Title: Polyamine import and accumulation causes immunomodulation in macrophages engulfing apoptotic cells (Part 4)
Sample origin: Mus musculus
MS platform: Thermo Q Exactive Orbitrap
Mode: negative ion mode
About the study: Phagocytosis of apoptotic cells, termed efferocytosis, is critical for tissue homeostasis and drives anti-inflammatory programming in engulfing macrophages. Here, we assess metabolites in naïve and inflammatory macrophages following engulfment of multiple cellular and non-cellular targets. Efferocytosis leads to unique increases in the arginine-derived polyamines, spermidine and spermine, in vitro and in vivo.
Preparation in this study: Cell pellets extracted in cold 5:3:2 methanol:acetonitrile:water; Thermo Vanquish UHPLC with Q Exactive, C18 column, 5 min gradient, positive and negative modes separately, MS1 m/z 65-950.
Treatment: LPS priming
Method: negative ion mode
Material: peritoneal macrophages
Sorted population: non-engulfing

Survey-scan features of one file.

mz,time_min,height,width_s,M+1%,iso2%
322.967,0.65,1.7e5,3,-,-
312.903,0.65,1.7e5,1,-,-
548.883,0.65,1.6e5,1,-,-
392.909,0.65,1.5e5,2,-,-
296.926,0.65,1.5e5,2,-,-
380.925,0.65,1.1e5,2,-,-
217.020,0.65,1.6e5,1,-,-
217.018,0.65,1.6e5,1,-,-
226.056,0.65,1.5e5,2,-,-
83.012,0.65,1.3e5,1,-,-
432.966,0.65,1.3e5,3,-,-
171.026,0.65,1.3e5,1,-,-
498.956,0.65,1.3e5,3,-,-
201.037,0.65,1.2e5,1,-,-
254.944,0.65,1.2e5,3,-,-
389.067,0.65,1.0e5,1,-,-
364.914,0.65,8.2e4,1,-,-
514.968,0.65,8.1e4,3,-,-
134.035,0.65,8.0e4,2,-,-
123.019,0.65,7.4e4,1,-,-
364.940,0.65,6.5e4,3,-,-
139.000,0.66,8.9e4,2,-,-
293.049,0.66,7.1e4,3,-,-
306.955,0.66,1.6e5,3,-,-
121.030,0.66,1.0e5,2,-,-
114.055,0.66,8.8e4,6,-,-
372.927,0.66,6.4e4,2,-,-
676.894,0.66,4.4e4,2,-,-
116.070,0.67,1.8e5,1,-,-
130.086,0.67,1.7e5,1,-,-
156.964,0.67,1.7e5,3,-,-
94.979,0.67,1.1e5,6,-,-
446.963,0.67,8.6e4,4,-,-
454.930,0.67,7.2e4,3,-,-
676.976,0.67,6.7e4,12,-,-
690.994,0.67,6.6e4,4,-,-
209.999,0.67,5.5e4,11,-,-
73.015,0.67,5.0e4,4,-,-
292.940,0.67,5.0e4,2,-,-
402.974,0.67,1.7e5,3,-,-
130.943,0.67,1.5e5,2,-,-
594.975,0.67,1.4e5,3,-,-
388.958,0.67,1.1e5,3,-,-
550.949,0.67,8.8e4,3,-,-
183.004,0.67,8.6e4,3,-,-
484.977,0.67,7.2e4,3,-,-
470.961,0.67,6.1e4,3,-,-
500.952,0.67,4.2e4,2,-,-
608.990,0.68,1.4e5,4,-,-
536.933,0.68,9.9e4,3,-,-
618.936,0.68,7.4e4,3,-,-
460.959,0.68,7.0e4,3,-,-
580.959,0.68,6.9e4,3,-,-
714.954,0.68,6.2e4,4,-,-
124.000,0.69,1.7e5,15,-,-
234.981,0.69,1.7e5,7,-,-
152.977,0.69,1.4e5,7,-,-
185.017,0.69,1.2e5,11,-,-
700.939,0.69,8.8e4,3,-,-
632.951,0.69,8.1e4,2,-,-
157.010,0.69,8.1e4,5,-,-
171.001,0.69,5.3e4,22,-,-
432.948,0.69,4.9e4,5,-,-
108.005,0.69,4.8e4,5,-,-
782.942,0.69,4.7e4,2,-,-
596.972,0.69,4.1e4,2,-,-
114.979,0.69,3.4e4,6,-,-
739.000,0.69,1.2e5,11,-,-
442.991,0.69,9.6e4,5,-,-
600.970,0.69,8.3e4,3,-,-
591.024,0.69,7.7e4,5,-,-
748.945,0.69,6.3e4,5,-,-
303.005,0.69,5.0e4,3,-,-
264.970,0.69,4.7e4,6,-,-
562.936,0.69,4.5e4,5,-,-
161.099,0.69,4.5e4,4,-,-
821.002,0.70,8.6e4,7,-,-
375.015,0.70,8.0e4,14,-,-
368.977,0.70,7.6e4,5,-,-
577.009,0.70,7.6e4,6,-,-
218.949,0.70,6.1e4,4,-,-
696.988,0.70,5.8e4,7,-,-
300.953,0.70,5.0e4,5,-,-
221.121,0.70,4.7e4,8,-,-
224.978,0.70,4.6e4,10,-,-
680.957,0.70,4.6e4,5,-,-
354.961,0.70,4.4e4,4,-,-
844.963,0.70,4.4e4,4,-,-
548.956,0.70,4.1e4,4,-,-
630.960,0.70,3.2e4,2,-,-
398.987,0.70,1.8e5,7,-,-
480.990,0.70,1.0e5,7,-,-
278.986,0.70,1.0e5,6,-,-
532.982,0.70,7.9e4,4,-,-
614.987,0.70,7.5e4,4,-,-
346.974,0.70,7.4e4,7,-,-
508.964,0.70,6.7e4,5,-,-
82.002,0.70,6.6e4,13,-,-
601.979,0.70,6.6e4,8,-,-
830.948,0.70,6.2e4,4,-,-
302.968,0.70,6.0e4,7,-,-
590.966,0.70,5.7e4,7,-,-
572.958,0.70,5.7e4,2,-,-
553.011,0.70,5.5e4,5,-,-
286.973,0.70,5.5e4,5,-,-
567.985,0.70,5.3e4,7,-,-
565.950,0.70,5.1e4,3,-,-
250.000,0.70,4.9e4,3,-,-
822.961,0.70,4.4e4,9,-,-
385.008,0.70,4.3e4,3,-,-
524.995,0.70,4.1e4,2,-,-
504.951,0.70,3.8e4,6,-,-
115.000,0.70,3.8e4,3,-,-
750.959,0.70,3.6e4,6,-,-
672.968,0.70,3.4e4,6,-,-
682.939,0.70,2.7e4,3,-,-
546.962,0.71,1.6e5,9,-,-
210.007,0.71,1.4e5,16,-,-
360.989,0.71,1.3e5,7,-,-
464.959,0.71,1.1e5,8,-,-
382.956,0.71,1.1e5,5,-,-
100.984,0.71,8.8e4,5,-,-
238.993,0.71,8.7e4,16,-,-
204.970,0.71,8.3e4,4,-,-
436.964,0.71,8.1e4,4,-,-
518.967,0.71,7.6e4,5,-,-
128.979,0.71,7.5e4,7,-,-
428.976,0.71,7.4e4,6,-,-
450.980,0.71,7.4e4,4,-,-
682.972,0.71,6.4e4,6,-,-
576.951,0.71,6.3e4,7,-,-
740.955,0.71,5.5e4,6,-,-
182.988,0.71,4.9e4,5,-,-
668.956,0.71,4.7e4,5,-,-
494.948,0.71,4.7e4,6,-,-
654.962,0.71,4.6e4,7,-,-
272.958,0.71,4.4e4,2,-,-
912.950,0.71,4.4e4,7,-,-
778.991,0.71,4.3e4,5,-,-
158.988,0.71,4.2e4,7,-,-
292.002,0.71,4.1e4,9,-,-
734.928,0.71,4.1e4,6,-,-
538.996,0.71,3.4e4,8,-,-
277.987,0.71,3.3e4,7,-,-
176.983,0.71,3.3e4,9,-,-
422.948,0.71,3.2e4,2,-,-
516.950,0.71,2.9e4,2,-,-
85.984,0.71,2.9e4,4,-,-
108.995,0.71,2.5e4,2,-,-
100.008,0.71,7.3e4,6,-,-
898.934,0.71,5.5e4,7,-,-
138.999,0.71,3.6e4,2,-,-
770.960,0.71,3.6e4,5,-,-
568.964,0.71,3.5e4,11,-,-
150.066,0.71,2.7e4,3,-,-
762.960,0.72,4.6e4,5,-,-
650.968,0.72,4.4e4,4,-,-
644.938,0.72,3.3e4,13,-,-
190.954,0.72,3.0e4,4,-,-
404.998,0.72,2.4e4,7,-,-
658.952,0.73,5.8e4,7,-,-
599.944,0.73,3.2e4,7,-,-
531.957,0.73,2.9e4,4,-,-
126.995,0.74,1.8e5,7,-,-
113.992,0.74,1.6e5,14,-,-
389.030,0.74,8.7e4,12,-,-
85.039,0.74,7.6e4,13,-,-
223.008,0.74,4.4e4,12,-,-
655.942,0.74,4.1e4,5,-,-
758.977,0.74,4.1e4,10,-,-
609.966,0.74,3.9e4,3,-,-
703.957,0.74,3.7e4,9,-,-
691.972,0.74,3.2e4,10,-,-
602.481,0.74,3.0e4,4,-,-
725.988,0.74,3.0e4,4,-,-
773.974,0.74,2.4e4,3,-,-
628.965,0.74,1.3e5,14,19,-
806.987,0.74,1.2e5,12,-,-
903.005,0.74,4.9e4,11,-,-
661.969,0.74,4.0e4,6,-,-
195.996,0.74,3.4e4,10,-,-
112.988,0.74,3.3e4,2,-,-
698.946,0.74,3.2e4,4,-,-
539.974,0.74,2.9e4,7,-,-
156.894,0.74,2.3e4,2,-,-
553.969,0.75,4.5e4,10,-,-
613.960,0.75,4.3e4,8,-,-
684.963,0.75,3.4e4,9,-,-
322.000,0.75,2.9e4,13,-,-
414.961,0.75,2.5e4,3,-,-
681.947,0.75,2.5e4,6,-,-
621.979,0.75,2.3e4,9,-,-
808.944,0.75,3.1e4,11,-,-
725.963,0.75,2.3e4,4,-,-
662.958,0.76,3.8e4,11,-,-
643.482,0.76,2.8e4,2,-,-
136.006,0.76,2.4e4,2,-,-
847.986,0.76,2.2e4,5,-,-
737.947,0.77,2.8e4,6,-,-
792.971,0.77,9.5e4,13,-,-
888.990,0.77,9.3e4,12,-,-
683.982,0.77,6.9e4,5,-,-
649.988,0.77,6.6e4,4,-,-
471.033,0.77,6.3e4,12,-,-
647.953,0.77,4.8e4,5,-,-
717.974,0.77,4.3e4,6,-,-
904.965,0.77,3.9e4,10,-,-
621.953,0.77,3.5e4,3,-,-
759.956,0.77,2.7e4,3,-,-
711.466,0.77,2.6e4,3,-,-
602.959,0.77,2.6e4,3,-,-
846.978,0.77,2.5e4,3,-,-
151.050,0.77,2.5e4,7,-,-
291.023,0.77,2.4e4,3,-,-
472.985,0.77,2.1e4,5,-,-
724.984,0.78,1.7e5,12,-,-
710.968,0.78,1.3e5,14,-,-
649.009,0.78,1.1e5,12,-,-
874.974,0.78,8.8e4,12,-,-
713.002,0.78,3.8e4,8,-,-
754.003,0.78,3.7e4,8,-,-
587.962,0.78,3.6e4,7,-,-
664.990,0.78,3.5e4,9,-,-
777.965,0.78,3.1e4,2,-,-
833.969,0.78,2.7e4,9,-,-
743.970,0.78,2.6e4,2,-,-
799.977,0.78,2.5e4,6,-,-
101.000,0.78,2.4e4,2,-,-
677.475,0.78,1.9e4,6,-,-
635.972,0.78,5.5e4,9,-,-
211.008,0.78,3.0e4,13,-,-
616.974,0.78,2.8e4,5,-,-
677.953,0.78,2.7e4,4,-,-
788.499,0.78,1.9e4,3,-,-
229.018,0.78,1.8e4,3,-,-
720.990,0.78,1.8e4,5,-,-
696.952,0.79,7.3e4,14,-,-
643.960,0.79,3.5e4,4,-,-
636.952,0.79,3.3e4,9,-,-
890.948,0.79,2.9e4,8,-,-
828.998,0.79,3.0e4,7,-,-
726.941,0.79,2.9e4,11,-,-
852.967,0.79,2.5e4,8,-,-
795.006,0.79,2.4e4,5,-,-
802.998,0.79,2.2e4,2,-,-
132.922,0.79,2.0e4,4,-,-
764.938,0.80,2.5e4,4,-,-
711.971,0.80,2.4e4,5,-,-
848.973,0.80,2.3e4,6,-,-
785.958,0.80,2.2e4,6,-,-
146.023,0.81,1.9e4,4,-,-
698.984,0.81,5.1e4,7,-,-
780.988,0.81,3.4e4,8,-,-
881.979,0.81,2.8e4,4,-,-
725.987,0.81,2.2e4,2,-,-
882.962,0.81,2.1e4,2,-,-
817.018,0.81,2.1e4,5,-,-
705.994,0.82,3.7e4,9,-,-
778.954,0.82,6.0e4,13,-,-
751.967,0.82,3.4e4,10,-,-
810.008,0.82,2.0e4,2,-,-
486.006,0.83,3.3e4,12,-,-
787.997,0.83,2.6e4,8,-,-
703.027,0.83,2.4e4,4,-,-
716.042,0.84,6.0e4,9,26,-
942.960,0.84,3.7e4,11,-,-
739.986,0.84,3.6e4,7,-,-
765.983,0.84,3.6e4,3,-,-
631.000,0.84,3.6e4,6,-,-
840.979,0.84,3.5e4,7,-,-
672.001,0.84,3.5e4,8,-,-
843.997,0.84,2.5e4,7,-,-
387.000,0.84,2.3e4,6,-,-
623.991,0.84,2.3e4,3,-,-
689.011,0.84,2.1e4,3,-,-
552.035,0.84,1.5e5,13,28,-
716.996,0.84,1.0e5,10,-,-
865.028,0.84,8.7e4,5,-,-
956.976,0.84,4.6e4,11,-,-
855.980,0.84,2.8e4,6,-,-
896.982,0.84,2.5e4,3,-,-
193.008,0.84,2.4e4,2,-,-
291.023,0.84,2.1e4,5,-,-
937.983,0.84,2.0e4,2,-,-
679.009,0.85,3.2e4,7,-,-
879.043,0.85,2.9e4,8,-,-
821.991,0.85,2.8e4,7,-,-
389.988,0.85,2.7e4,12,-,-
568.009,0.85,2.7e4,8,-,-
776.017,0.85,2.1e4,3,-,-
672.993,0.85,1.6e5,8,24,-
769.010,0.85,1.4e5,8,17,-
836.998,0.85,5.2e4,5,-,-
732.974,0.85,4.4e4,9,-,-
933.014,0.85,3.4e4,7,-,-
761.012,0.85,2.4e4,3,-,-
155.031,0.85,2.2e4,5,-,-
322.995,0.85,2.0e4,6,-,-
539.976,0.85,2.0e4,4,-,-
783.026,0.86,1.5e5,9,19,-
126.995,0.86,1.4e5,8,-,-
797.041,0.86,7.7e4,9,-,-
754.996,0.86,6.8e4,7,-,-
851.012,0.86,6.8e4,8,-,-
731.012,0.86,6.5e4,8,-,-
130.086,0.86,4.9e4,6,-,-
798.999,0.86,4.3e4,9,-,-
427.986,0.86,3.6e4,11,-,-
746.995,0.86,3.5e4,8,-,-
278.996,0.86,3.4e4,10,-,-
795.988,0.86,3.2e4,3,-,-
773.979,0.86,3.2e4,6,-,-
928.943,0.86,3.0e4,5,-,-
290.990,0.86,2.8e4,9,-,-
305.041,0.86,2.8e4,4,-,-
404.998,0.86,2.4e4,2,-,-
68.781,0.86,2.3e4,6,-,-
650.013,0.86,2.2e4,2,-,-
972.951,0.86,2.0e4,4,-,-
800.960,0.86,2.0e4,2,-,-
133.039,0.86,1.8e4,4,-,-
457.975,0.86,1.7e4,5,-,-
702.981,0.86,8.5e4,7,-,-
688.965,0.86,4.6e4,10,-,-
784.982,0.86,4.1e4,8,-,-
404.003,0.86,4.0e4,13,-,-
881.002,0.86,3.6e4,2,-,-
621.024,0.86,3.4e4,8,-,-
770.967,0.86,3.2e4,5,-,-
866.985,0.86,3.1e4,7,-,-
829.980,0.86,2.7e4,4,-,-
223.031,0.86,2.6e4,4,-,-
634.993,0.87,1.6e5,10,19,-
538.975,0.87,1.4e5,10,-,-
487.002,0.87,2.4e4,5,-,-
877.992,0.87,2.3e4,3,-,-
108.005,0.87,2.3e4,6,-,-
747.977,0.87,2.2e4,2,-,-
582.979,0.87,1.7e4,3,-,-
198.975,0.87,1.7e4,5,-,-
307.984,0.87,1.6e4,3,-,-
620.978,0.88,1.0e5,10,-,-
718.956,0.88,3.7e4,9,-,-
456.972,0.88,1.3e5,12,-,-
524.959,0.88,7.0e4,8,-,-
860.958,0.88,5.2e4,13,-,-
846.942,0.88,3.4e4,7,-,-
554.948,0.88,2.1e4,4,-,-
250.000,0.88,1.8e4,6,-,-
655.949,0.88,1.8e4,2,-,-
486.961,0.88,1.4e4,2,-,-
374.968,0.89,1.3e5,15,-,-
494.969,0.89,1.1e5,7,-,-
606.963,0.89,6.1e4,7,-,-
658.978,0.89,6.0e4,9,-,-
756.951,0.89,2.0e4,2,-,-
794.929,0.89,1.9e4,4,-,-
277.995,0.89,8.6e4,16,-,-
614.949,0.89,7.0e4,4,-,-
442.956,0.89,6.6e4,5,-,-
764.940,0.89,3.8e4,4,-,-
510.943,0.89,3.7e4,5,-,-
644.962,0.89,3.4e4,5,-,-
580.957,0.89,2.8e4,3,-,-
674.948,0.89,2.5e4,3,-,-
876.932,0.89,2.2e4,2,-,-
416.953,0.89,1.8e4,5,-,-
562.993,0.89,1.7e4,3,-,-
292.966,0.90,8.6e4,8,-,-
576.972,0.90,8.0e4,7,-,-
109.984,0.90,5.0e4,17,-,-
562.957,0.90,3.7e4,6,-,-
712.925,0.90,3.0e4,4,-,-
87.027,0.90,2.1e4,64,-,-
169.011,0.90,2.1e4,11,-,-
504.951,0.90,2.0e4,3,-,-
682.936,0.91,5.1e4,3,-,-
592.946,0.91,3.8e4,4,-,-
630.922,0.91,2.8e4,3,-,-
142.011,0.91,2.6e4,10,-,-
114.979,0.91,1.7e4,9,-,-
412.966,0.91,1.3e5,7,-,-
382.956,0.91,1.2e5,5,-,-
532.946,0.91,9.0e4,3,-,-
398.950,0.91,7.0e4,10,-,-
480.953,0.91,6.5e4,5,-,-
360.953,0.91,5.9e4,7,-,-
600.934,0.91,5.2e4,3,-,-
278.950,0.91,4.8e4,5,-,-
586.918,0.91,4.5e4,4,-,-
428.940,0.91,3.5e4,5,-,-
414.961,0.91,3.5e4,5,-,-
668.921,0.91,3.1e4,3,-,-
548.920,0.91,2.5e4,4,-,-
318.980,0.91,2.4e4,3,-,-
750.925,0.91,2.1e4,3,-,-
496.964,0.91,2.1e4,3,-,-
354.961,0.91,2.1e4,5,-,-
558.923,0.91,1.8e4,5,-,-
498.956,0.91,1.8e4,3,-,-
